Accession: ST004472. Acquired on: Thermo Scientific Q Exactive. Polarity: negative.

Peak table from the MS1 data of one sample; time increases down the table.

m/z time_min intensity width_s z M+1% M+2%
235.953 1.02 7.6e5 2 - - -
78.959 1.02 3.9e5 3 - - -
133.014 1.02 3.5e5 2 - - -
194.905 1.02 3.5e5 4 - - -
178.972 1.02 2.7e5 3 - - -
88.988 1.02 2.5e5 2 - - -
174.946 1.02 2.3e5 4 - - -
154.928 1.02 1.2e5 3 - - -
98.949 1.03 7.7e5 4 - - -
125.900 1.03 4.1e5 2 - - -
103.003 1.03 3.3e5 2 - - -
164.836 1.04 8.2e5 4 - - -
197.808 1.04 6.0e5 5 - - -
195.810 1.04 4.5e5 5 - - -
161.875 1.04 3.0e5 7 - - -
199.805 1.04 2.9e5 5 - - -
158.846 1.04 1.6e5 3 - - -
257.819 1.05 3.4e5 6 - - -
255.822 1.05 3.1e5 6 - - -
224.803 1.06 6.6e5 4 - - -
214.880 1.06 3.2e5 5 - - -
125.900 1.06 3.2e5 2 - - -
278.000 1.06 2.7e5 2 - - -
100.946 1.06 2.5e5 4 - - -
236.953 1.06 2.0e5 2 - - -
171.102 1.06 1.7e5 12 - - -
239.059 1.06 1.6e5 11 - - -
143.991 1.06 1.5e5 7 - - -
159.965 1.06 1.2e5 2 - - -
156.001 1.06 1.2e5 2 - - -
159.878 1.08 4.6e5 7 - - -
189.858 1.09 8.6e5 6 - - -
143.865 1.11 1.2e5 4 - - -
235.953 1.11 7.5e5 2 - - -
232.975 1.11 7.2e5 4 - - -
103.003 1.11 3.5e5 2 - - -
119.035 1.11 2.8e5 2 - - -
155.874 1.11 2.2e5 6 - - -
105.989 1.11 1.6e5 2 - - -
88.988 1.11 1.4e5 2 - - -
